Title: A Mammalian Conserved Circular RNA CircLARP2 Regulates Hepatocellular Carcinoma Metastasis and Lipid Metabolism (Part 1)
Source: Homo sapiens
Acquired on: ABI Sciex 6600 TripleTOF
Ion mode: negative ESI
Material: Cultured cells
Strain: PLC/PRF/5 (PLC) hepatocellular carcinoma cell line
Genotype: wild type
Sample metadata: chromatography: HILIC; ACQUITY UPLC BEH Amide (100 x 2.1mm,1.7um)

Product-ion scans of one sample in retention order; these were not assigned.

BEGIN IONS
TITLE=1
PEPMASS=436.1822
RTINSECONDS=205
72.945 67
87.973 67
127.046 33
130.084 33
135.030 33
140.975 33
142.977 100
144.967 33
159.961 67
193.978 33
195.981 67
197.973 33
199.177 33
203.955 67
246.983 33
247.949 67
248.970 33
255.091 100
312.262 33
398.196 33
413.267 33
END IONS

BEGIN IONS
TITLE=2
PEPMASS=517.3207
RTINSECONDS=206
72.942 33
87.966 33
89.973 67
116.068 33
125.954 33
140.975 67
142.974 100
193.978 67
195.971 33
197.971 67
207.109 33
246.981 67
248.972 33
248.988 67
252.970 33
286.944 33
301.982 67
302.976 33
303.985 67
305.965 67
358.976 33
473.279 67
END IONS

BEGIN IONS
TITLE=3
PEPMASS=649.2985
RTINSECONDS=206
563.314 25
579.348 25
579.368 100
579.402 75
619.262 50
619.294 100
619.311 50
631.265 25
END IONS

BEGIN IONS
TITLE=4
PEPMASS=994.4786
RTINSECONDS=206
94.925 10
307.089 10
419.259 21
437.263 10
591.318 10
591.338 21
591.366 52
678.393 31
678.415 10
994.474 100
END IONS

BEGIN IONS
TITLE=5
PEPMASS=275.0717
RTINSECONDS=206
41.997 1
43.020 1
70.945 1
74.028 4
82.031 1
92.026 2
108.021 5
111.055 2
122.028 1
135.034 100
165.063 1
267.069 2
267.081 5
END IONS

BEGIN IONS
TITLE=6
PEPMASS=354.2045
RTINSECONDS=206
70.948 50
87.967 50
94.923 50
123.950 50
130.087 50
140.978 100
146.859 50
146.878 50
148.867 50
165.054 50
179.079 50
193.982 50
238.064 50
310.210 50
END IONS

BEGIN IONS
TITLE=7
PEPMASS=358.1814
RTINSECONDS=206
41.999 20
72.007 20
72.991 80
74.023 20
87.971 20
89.970 40
92.921 20
92.929 20
94.928 20
111.057 20
119.051 40
140.983 60
149.049 40
150.057 80
195.973 40
206.162 40
252.102 40
263.173 60
280.203 40
296.085 100
312.198 40
324.186 80
END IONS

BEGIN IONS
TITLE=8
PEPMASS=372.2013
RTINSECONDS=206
58.030 50
130.081 50
135.028 50
152.073 50
203.083 50
225.164 50
256.215 50
270.088 50
271.077 50
276.205 50
277.182 100
294.204 50
294.219 50
326.205 100
338.211 50
342.202 100
END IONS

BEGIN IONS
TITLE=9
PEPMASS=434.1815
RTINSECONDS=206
70.948 50
87.970 50
92.926 50
94.921 50
140.977 50
142.969 50
152.881 50
193.972 50
195.981 100
204.087 50
237.124 50
255.145 100
255.156 50
366.173 50
398.207 100
END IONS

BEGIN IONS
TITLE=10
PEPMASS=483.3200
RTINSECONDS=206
110.021 7
127.054 20
142.981 7
145.060 37
145.068 7
198.086 7
226.211 7
229.131 7
266.209 7
283.238 7
293.255 7
337.258 14
398.205 7
399.181 7
415.186 7
421.315 7
439.325 14
447.263 14
465.310 7
483.318 100
END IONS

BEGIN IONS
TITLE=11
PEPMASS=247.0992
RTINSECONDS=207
41.999 7
58.031 13
59.015 13
59.030 3
60.035 3
72.043 10
74.027 100
75.030 7
76.026 7
98.022 46
99.022 3
100.030 7
116.048 89
117.052 7
130.062 17
142.068 19
158.062 7
159.093 17
183.093 10
201.101 7
203.078 96
205.090 10
END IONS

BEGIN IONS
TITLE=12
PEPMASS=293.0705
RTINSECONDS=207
43.000 2
92.025 5
108.020 3
135.029 100
149.043 2
201.045 2
231.053 2
249.063 2
267.073 3
293.070 2
END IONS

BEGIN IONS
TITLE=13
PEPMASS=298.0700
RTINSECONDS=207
59.015 25
89.022 25
92.931 100
110.065 100
121.031 25
135.034 50
152.069 50
154.054 100
231.044 25
END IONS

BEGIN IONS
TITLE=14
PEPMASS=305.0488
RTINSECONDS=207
43.001 1
80.025 1
92.023 1
108.018 1
135.033 100
136.030 1
137.035 1
267.073 43
269.075 2
END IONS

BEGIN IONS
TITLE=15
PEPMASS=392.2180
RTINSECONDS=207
116.068 75
130.081 25
135.024 25
142.967 25
147.048 25
150.052 50
150.062 50
167.076 25
169.093 25
185.168 50
224.949 25
242.181 50
252.110 50
263.166 25
267.064 50
275.136 50
285.067 25
296.084 75
324.195 25
334.107 25
348.227 25
392.218 100
END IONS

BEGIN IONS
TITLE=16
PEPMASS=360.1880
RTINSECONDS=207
46.995 20
58.031 40
59.011 20
74.026 100
91.054 20
92.926 20
94.922 60
99.050 20
116.068 20
130.084 40
143.123 60
147.045 20
148.043 20
151.057 20
163.084 20
168.089 40
169.095 40
175.079 20
187.106 40
193.135 40
226.090 60
274.156 40
END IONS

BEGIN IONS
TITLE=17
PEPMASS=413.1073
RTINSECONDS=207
59.013 3
130.084 6
135.026 3
195.969 3
212.081 9
240.163 3
241.059 3
255.086 100
256.088 9
257.094 3
312.267 3
375.132 9
END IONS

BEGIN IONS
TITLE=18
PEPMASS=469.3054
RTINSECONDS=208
88.037 12
96.007 35
255.084 100
271.063 12
283.229 23
380.250 23
END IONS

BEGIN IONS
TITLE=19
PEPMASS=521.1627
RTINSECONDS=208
98.022 20
135.029 20
197.965 20
293.067 20
380.266 20
385.121 100
386.111 20
433.255 20
483.243 20
483.299 20
521.165 60
END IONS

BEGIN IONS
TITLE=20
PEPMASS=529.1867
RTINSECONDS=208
92.927 33
160.071 33
293.062 33
332.127 100
461.175 33
461.235 33
491.274 67
493.185 33
493.216 67
521.175 33
END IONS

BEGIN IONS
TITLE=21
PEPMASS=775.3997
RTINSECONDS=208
307.099 50
332.119 50
688.475 50
688.508 100
END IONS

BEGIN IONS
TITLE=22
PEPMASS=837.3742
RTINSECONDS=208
72.946 7
420.268 15
533.643 15
534.998 22
551.972 15
552.649 15
553.333 15
570.987 15
727.345 15
749.502 15
749.525 15
750.460 15
750.518 85
751.519 15
751.539 15
757.359 22
771.371 22
771.406 15
775.396 37
779.423 15
801.407 100
801.455 22
END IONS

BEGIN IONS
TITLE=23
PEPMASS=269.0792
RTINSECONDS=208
92.932 56
93.022 11
94.925 34
108.017 11
135.033 100
136.037 56
137.040 59
269.080 11
END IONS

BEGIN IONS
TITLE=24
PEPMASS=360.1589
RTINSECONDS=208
41.998 25
46.995 75
58.028 75
72.988 25
74.027 100
92.922 25
94.924 50
98.063 25
108.915 25
116.066 50
125.028 25
130.087 50
140.977 25
143.118 75
150.056 50
169.098 75
178.092 100
226.087 50
226.156 75
252.115 50
274.163 50
296.089 50
END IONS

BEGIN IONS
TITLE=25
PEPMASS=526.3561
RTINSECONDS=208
116.073 16
143.115 8
200.142 39
226.161 8
260.760 8
274.156 8
342.241 8
397.246 8
459.222 8
460.232 16
489.230 16
490.228 31
490.256 16
491.274 16
526.363 100
END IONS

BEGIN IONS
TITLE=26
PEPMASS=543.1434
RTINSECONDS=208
135.023 33
142.977 67
195.973 33
197.959 33
248.986 33
250.981 67
407.083 67
455.310 33
490.247 67
493.320 33
493.338 67
499.314 33
513.333 33
526.340 100
543.145 33
END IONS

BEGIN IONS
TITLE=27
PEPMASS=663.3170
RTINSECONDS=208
195.977 7
407.103 7
493.338 7
543.358 7
548.282 15
645.312 7
663.322 100
END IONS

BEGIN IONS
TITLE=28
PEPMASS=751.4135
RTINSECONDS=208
241.004 4
417.247 4
663.311 8
663.329 8
715.349 4
751.409 100
END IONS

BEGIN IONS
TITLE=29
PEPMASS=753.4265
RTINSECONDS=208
751.124 15
751.420 100
751.440 15
END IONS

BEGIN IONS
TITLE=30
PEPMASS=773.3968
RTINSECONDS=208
428.888 17
644.288 17
686.479 35
751.390 35
751.424 35
752.503 17
753.425 100
753.440 35
753.498 17
754.412 17
END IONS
